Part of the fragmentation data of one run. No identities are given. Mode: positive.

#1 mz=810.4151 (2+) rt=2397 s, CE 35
665.872 89 | 666.681 70 | 680.007 494 | 680.975 122 | 722.439 81
736.575 999 | 737.539 221 | 788.075 136 | 801.759 133 | 1065.450 76
1164.539 166 | 1165.460 112 | 1221.502 79 | 1222.522 64

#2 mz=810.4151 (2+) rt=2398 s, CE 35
666.113 96 | 680.060 464 | 681.044 109 | 722.387 81 | 723.167 62
736.564 999 | 737.528 218 | 787.877 88 | 788.560 95 | 801.809 243
1065.383 78 | 1164.427 180 | 1165.502 102 | 1221.468 65

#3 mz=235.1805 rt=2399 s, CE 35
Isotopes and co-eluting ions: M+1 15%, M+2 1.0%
86.044 999 | 87.036 61

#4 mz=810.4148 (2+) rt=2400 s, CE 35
666.085 108 | 680.101 503 | 681.165 88 | 722.626 119 | 736.618 999
737.646 178 | 788.049 149 | 793.518 65 | 801.932 289 | 1065.433 73
1164.488 177 | 1165.486 96 | 1221.461 70 | 1222.567 47

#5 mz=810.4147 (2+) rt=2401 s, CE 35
665.860 111 | 666.627 138 | 679.780 505 | 680.598 530 | 722.584 173
736.284 929 | 737.092 999 | 788.094 298 | 793.208 111 | 801.932 523
1065.423 109 | 1066.477 102 | 1164.488 288 | 1165.510 198

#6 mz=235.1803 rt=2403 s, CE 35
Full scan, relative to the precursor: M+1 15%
86.071 999 | 87.034 61

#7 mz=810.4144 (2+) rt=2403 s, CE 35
666.147 138 | 680.075 538 | 681.026 128 | 722.623 136 | 736.573 999
737.518 216 | 788.113 174 | 793.569 51 | 801.831 315 | 802.552 79
1065.407 91 | 1164.426 223 | 1165.493 110 | 1221.503 75

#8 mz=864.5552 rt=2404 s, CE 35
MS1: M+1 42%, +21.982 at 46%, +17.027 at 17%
733.425 33 | 751.306 60 | 819.497 24 | 836.516 41 | 846.340 999

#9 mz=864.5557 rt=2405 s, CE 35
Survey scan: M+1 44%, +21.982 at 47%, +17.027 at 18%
720.384 25 | 733.339 43 | 751.277 68 | 818.613 23 | 819.413 32
836.282 58 | 846.337 999 | 847.363 336

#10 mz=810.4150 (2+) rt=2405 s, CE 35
665.863 68 | 666.577 89 | 680.114 534 | 680.996 103 | 722.670 166
736.653 999 | 737.466 255 | 788.508 136 | 802.078 613 | 1065.426 75
1066.492 79 | 1164.468 191 | 1165.536 155 | 1221.526 87

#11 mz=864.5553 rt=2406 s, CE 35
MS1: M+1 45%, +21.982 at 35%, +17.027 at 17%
720.330 22 | 733.466 45 | 751.320 80 | 762.356 20 | 819.362 35
836.259 69 | 846.370 999 | 847.349 385

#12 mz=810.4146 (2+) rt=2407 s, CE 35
666.019 199 | 680.056 866 | 681.148 208 | 722.606 251 | 727.901 113
736.306 890 | 737.101 999 | 787.882 184 | 793.191 113 | 801.715 233
1065.411 155 | 1164.403 350 | 1165.482 180 | 1221.502 131

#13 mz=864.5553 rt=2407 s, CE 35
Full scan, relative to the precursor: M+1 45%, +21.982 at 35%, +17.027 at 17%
733.385 34 | 751.297 68 | 752.392 31 | 819.418 33 | 836.414 53
837.409 24 | 846.402 999 | 847.367 453 | 848.476 85

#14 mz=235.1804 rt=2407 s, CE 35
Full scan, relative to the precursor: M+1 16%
86.078 999 | 87.074 514 | 166.086 80

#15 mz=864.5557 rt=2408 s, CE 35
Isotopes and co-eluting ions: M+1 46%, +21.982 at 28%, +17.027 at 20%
720.339 22 | 733.310 44 | 751.359 80 | 819.312 45 | 836.309 55
846.418 999 | 847.412 316

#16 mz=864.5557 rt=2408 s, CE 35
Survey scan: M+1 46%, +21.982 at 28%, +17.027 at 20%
733.348 23 | 751.278 64 | 752.321 22 | 819.351 30 | 836.335 52
837.385 28 | 846.447 999 | 847.415 398 | 848.394 85

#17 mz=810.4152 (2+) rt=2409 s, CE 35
665.799 124 | 666.616 123 | 679.785 358 | 680.534 406 | 722.332 92
723.096 109 | 736.326 841 | 737.084 999 | 788.122 201 | 801.853 262
1065.442 128 | 1164.493 287 | 1165.508 175 | 1221.475 110

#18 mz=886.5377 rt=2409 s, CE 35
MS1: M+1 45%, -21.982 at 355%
745.505 62 | 773.456 37 | 801.412 51 | 828.553 103 | 838.479 35
840.600 120 | 841.558 31 | 842.581 35 | 856.546 999 | 857.712 321
858.586 822 | 859.549 216 | 868.535 748 | 869.557 165

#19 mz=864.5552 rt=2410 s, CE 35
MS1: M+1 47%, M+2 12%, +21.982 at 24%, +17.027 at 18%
720.411 23 | 733.326 40 | 751.284 83 | 819.467 31 | 836.366 46
846.375 999 | 847.392 364

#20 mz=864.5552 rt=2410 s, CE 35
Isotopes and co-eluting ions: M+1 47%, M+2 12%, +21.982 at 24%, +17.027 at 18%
733.332 28 | 751.337 63 | 752.359 24 | 819.303 45 | 836.283 50
837.338 22 | 846.423 999 | 847.412 373 | 848.407 83

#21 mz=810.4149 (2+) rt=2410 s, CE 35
666.089 203 | 679.805 506 | 680.603 550 | 722.605 209 | 736.281 999
736.895 655 | 737.496 361 | 787.905 188 | 788.719 126 | 801.898 272
1065.378 143 | 1164.436 342 | 1165.528 208 | 1221.434 129

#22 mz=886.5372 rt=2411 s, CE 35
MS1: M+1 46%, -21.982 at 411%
745.563 63 | 773.451 33 | 801.450 49 | 828.540 99 | 829.628 30
838.518 31 | 840.561 128 | 841.531 38 | 856.496 999 | 857.571 269
858.569 877 | 859.603 229 | 868.522 713 | 869.563 189

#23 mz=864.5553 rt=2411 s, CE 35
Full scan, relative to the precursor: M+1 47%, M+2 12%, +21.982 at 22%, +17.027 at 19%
733.333 44 | 751.290 71 | 819.324 35 | 836.397 51 | 846.408 999
847.413 328

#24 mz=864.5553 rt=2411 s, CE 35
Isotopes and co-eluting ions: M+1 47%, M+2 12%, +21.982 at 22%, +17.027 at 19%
733.340 35 | 751.246 73 | 752.413 23 | 819.379 38 | 836.344 54
837.397 23 | 846.402 999 | 847.396 382 | 848.505 74

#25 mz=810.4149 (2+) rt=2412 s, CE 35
666.066 125 | 679.800 289 | 680.532 287 | 722.620 127 | 736.613 999
737.578 201 | 787.853 107 | 788.553 95 | 793.729 80 | 801.762 123
1065.453 84 | 1164.488 178 | 1165.499 122 | 1221.443 71

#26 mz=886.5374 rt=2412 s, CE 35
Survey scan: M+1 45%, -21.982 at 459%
745.498 60 | 773.513 38 | 801.504 46 | 828.507 90 | 829.458 28
840.547 108 | 841.549 51 | 842.608 43 | 856.547 999 | 857.734 366
858.556 776 | 859.586 211 | 868.540 719 | 869.510 176

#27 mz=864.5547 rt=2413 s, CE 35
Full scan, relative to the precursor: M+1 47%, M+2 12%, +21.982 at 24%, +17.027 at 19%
733.341 43 | 751.285 81 | 818.727 26 | 819.449 28 | 836.332 56
846.388 999 | 847.412 335

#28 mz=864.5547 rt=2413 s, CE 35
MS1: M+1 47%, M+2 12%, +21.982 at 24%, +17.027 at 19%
733.417 27 | 751.297 62 | 752.408 24 | 819.328 34 | 836.275 54
837.382 24 | 846.372 999 | 847.404 424 | 848.559 77

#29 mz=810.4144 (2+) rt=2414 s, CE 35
665.897 71 | 666.606 84 | 680.187 528 | 722.609 137 | 736.591 999
737.586 154 | 787.866 91 | 788.676 102 | 793.219 64 | 801.738 105
1065.422 80 | 1164.422 204 | 1165.500 125 | 1221.492 88

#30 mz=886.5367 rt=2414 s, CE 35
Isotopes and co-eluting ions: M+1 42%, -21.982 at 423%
745.485 75 | 773.507 29 | 801.413 41 | 828.550 88 | 829.528 31
840.618 125 | 841.538 40 | 842.561 29 | 856.511 999 | 857.589 271
858.584 877 | 859.561 228 | 868.555 710 | 869.581 184

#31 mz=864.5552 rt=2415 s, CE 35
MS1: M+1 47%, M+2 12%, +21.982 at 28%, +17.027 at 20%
720.332 26 | 733.342 37 | 751.316 69 | 818.725 21 | 819.481 29
836.421 53 | 846.372 999 | 847.373 374

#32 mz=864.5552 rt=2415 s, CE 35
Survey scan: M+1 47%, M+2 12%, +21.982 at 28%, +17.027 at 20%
733.356 29 | 751.289 62 | 752.466 28 | 818.905 26 | 819.536 23
836.327 50 | 837.382 21 | 846.366 999 | 847.402 421 | 848.505 79

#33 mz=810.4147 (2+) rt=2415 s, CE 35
666.126 126 | 680.100 477 | 681.096 116 | 722.615 126 | 736.573 999
737.572 213 | 787.723 62 | 788.557 95 | 793.119 55 | 801.795 157
1065.468 81 | 1164.432 196 | 1165.476 102 | 1221.558 72

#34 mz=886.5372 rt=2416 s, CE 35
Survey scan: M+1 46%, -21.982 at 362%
745.433 65 | 773.442 27 | 801.577 44 | 828.570 117 | 838.501 28
840.414 160 | 841.485 43 | 842.596 35 | 856.535 999 | 857.800 419
858.600 757 | 859.601 239 | 868.527 779 | 869.601 209

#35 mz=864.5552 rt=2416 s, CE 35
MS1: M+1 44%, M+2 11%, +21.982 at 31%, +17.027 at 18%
720.272 21 | 733.344 37 | 751.288 74 | 752.410 22 | 819.306 49
836.304 51 | 846.379 999 | 847.397 381

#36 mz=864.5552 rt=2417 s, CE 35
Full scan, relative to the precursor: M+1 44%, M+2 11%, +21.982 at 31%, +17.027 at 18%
720.290 21 | 733.397 30 | 751.325 73 | 752.301 24 | 819.452 29
836.327 58 | 837.411 23 | 846.385 999 | 847.428 367 | 848.494 66

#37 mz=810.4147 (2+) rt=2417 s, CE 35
666.094 212 | 680.066 858 | 681.098 160 | 722.432 107 | 723.070 132
736.410 999 | 737.123 955 | 787.921 145 | 788.529 132 | 801.742 177
1065.439 113 | 1164.459 323 | 1165.456 177 | 1221.508 137

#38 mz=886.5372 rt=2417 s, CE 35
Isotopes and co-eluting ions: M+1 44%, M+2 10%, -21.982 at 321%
745.526 55 | 772.766 33 | 801.489 38 | 828.479 80 | 829.488 31
838.574 37 | 840.493 101 | 841.508 42 | 856.577 999 | 857.731 361
858.562 826 | 859.543 241 | 868.503 730 | 869.621 230

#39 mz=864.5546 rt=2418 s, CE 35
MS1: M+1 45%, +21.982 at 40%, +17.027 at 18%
720.349 24 | 733.347 40 | 751.365 66 | 819.314 41 | 836.419 67
846.406 999 | 847.443 367

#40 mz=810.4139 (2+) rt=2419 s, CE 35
666.151 126 | 680.080 502 | 681.056 113 | 722.652 138 | 736.602 999
737.582 170 | 788.149 144 | 793.217 52 | 801.914 80 | 1065.380 79
1164.424 189 | 1165.507 112 | 1221.516 73 | 1222.565 52

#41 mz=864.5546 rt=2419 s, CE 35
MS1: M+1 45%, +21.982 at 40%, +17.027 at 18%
733.369 31 | 751.335 71 | 752.362 25 | 819.329 31 | 836.300 49
837.335 26 | 846.418 999 | 847.396 413 | 848.399 85

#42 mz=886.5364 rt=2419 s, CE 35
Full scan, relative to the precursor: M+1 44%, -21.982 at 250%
745.523 69 | 773.421 45 | 801.557 39 | 828.466 91 | 829.692 29
840.606 124 | 841.565 47 | 842.510 39 | 856.502 999 | 857.673 378
858.586 796 | 859.553 247 | 868.511 758 | 869.639 206

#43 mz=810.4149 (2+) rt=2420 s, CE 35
666.094 147 | 680.054 511 | 680.887 81 | 722.663 145 | 736.564 999
737.506 166 | 788.054 176 | 789.056 56 | 801.847 153 | 1065.526 86
1164.458 179 | 1165.541 122 | 1221.510 68 | 1222.531 54

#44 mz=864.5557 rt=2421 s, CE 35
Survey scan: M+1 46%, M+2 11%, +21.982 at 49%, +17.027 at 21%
694.323 20 | 733.297 44 | 751.288 72 | 819.452 39 | 836.312 58
846.323 999 | 847.371 370

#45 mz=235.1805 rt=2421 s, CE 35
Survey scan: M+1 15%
86.071 999 | 87.065 59

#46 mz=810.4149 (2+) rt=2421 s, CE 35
666.527 128 | 680.245 640 | 681.082 157 | 722.740 128 | 736.727 999
737.482 395 | 788.257 161 | 789.012 79 | 802.187 522 | 803.009 71
1066.501 91 | 1164.406 155 | 1165.513 219 | 1222.506 113

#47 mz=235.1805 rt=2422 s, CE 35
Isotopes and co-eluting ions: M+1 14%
86.051 999 | 87.091 57

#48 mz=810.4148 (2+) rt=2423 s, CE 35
666.581 130 | 679.862 451 | 680.516 404 | 722.300 103 | 723.117 145
736.366 999 | 737.066 948 | 738.100 106 | 788.062 306 | 801.925 597
1065.456 108 | 1164.423 308 | 1165.446 202 | 1221.574 119

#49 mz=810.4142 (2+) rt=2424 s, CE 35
665.851 106 | 666.670 114 | 679.806 373 | 680.492 460 | 722.433 131
736.345 999 | 736.951 616 | 737.599 265 | 788.042 232 | 801.750 166
1065.438 104 | 1164.469 312 | 1165.472 173 | 1221.498 118

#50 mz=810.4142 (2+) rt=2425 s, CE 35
666.474 171 | 679.831 305 | 680.514 571 | 722.752 186 | 736.400 705
737.136 999 | 788.182 213 | 801.804 460 | 802.502 543 | 1065.387 103
1066.516 104 | 1164.471 262 | 1165.519 279 | 1222.546 105

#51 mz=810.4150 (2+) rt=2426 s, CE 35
666.556 131 | 679.799 505 | 680.524 539 | 722.360 132 | 723.083 157
736.407 999 | 737.046 976 | 787.887 159 | 788.723 157 | 802.007 177
1065.407 130 | 1164.409 345 | 1165.495 225 | 1221.458 131

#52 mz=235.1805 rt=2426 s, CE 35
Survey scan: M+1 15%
86.051 999 | 87.142 58

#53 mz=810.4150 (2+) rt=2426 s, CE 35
666.504 183 | 679.924 328 | 680.592 598 | 722.709 175 | 736.429 644
737.163 999 | 788.282 211 | 801.849 379 | 802.461 490 | 1065.436 103
1066.476 110 | 1164.417 170 | 1165.501 260 | 1222.463 131

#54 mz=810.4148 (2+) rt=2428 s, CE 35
666.036 122 | 680.037 483 | 681.070 113 | 722.388 85 | 723.197 70
736.609 999 | 737.574 145 | 788.107 147 | 793.291 76 | 802.046 83
1065.440 71 | 1164.443 177 | 1165.511 119 | 1221.534 64

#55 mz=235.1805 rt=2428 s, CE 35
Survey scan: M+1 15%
86.084 999 | 87.031 531 | 166.165 76

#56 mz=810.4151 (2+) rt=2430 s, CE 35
666.127 129 | 680.040 535 | 681.053 104 | 722.623 145 | 736.519 999
737.490 202 | 787.832 105 | 788.585 98 | 793.619 74 | 801.757 172
1065.365 89 | 1164.448 203 | 1165.504 132 | 1221.509 77

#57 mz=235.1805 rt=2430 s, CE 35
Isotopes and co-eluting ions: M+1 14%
86.075 999 | 87.030 577 | 166.104 83

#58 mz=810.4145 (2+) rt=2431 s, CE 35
666.197 158 | 680.061 569 | 681.024 113 | 722.600 134 | 736.571 999
737.409 196 | 738.063 62 | 788.055 154 | 801.754 153 | 1065.475 101
1066.465 55 | 1164.436 163 | 1165.425 113 | 1221.451 78

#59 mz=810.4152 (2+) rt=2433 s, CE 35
666.077 163 | 680.034 529 | 680.924 68 | 722.638 153 | 736.580 999
737.554 80 | 787.716 70 | 788.441 86 | 801.998 437 | 1065.396 95
1164.449 231 | 1165.486 122 | 1221.458 97 | 1222.503 42

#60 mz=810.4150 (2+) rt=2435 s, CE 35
666.039 155 | 680.019 513 | 722.388 55 | 723.022 85 | 736.554 999
737.488 64 | 787.794 82 | 788.462 84 | 801.456 97 | 802.178 341
1065.460 90 | 1164.476 184 | 1165.451 103 | 1221.471 73

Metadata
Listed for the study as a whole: Jatropha curcas, blank sample
Acquired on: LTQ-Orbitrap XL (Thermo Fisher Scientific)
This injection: dev stage: stage 3; organism: Jatropha curcas; isolate: KDRI2022_SE15_JC0003; tissue: fruit
Data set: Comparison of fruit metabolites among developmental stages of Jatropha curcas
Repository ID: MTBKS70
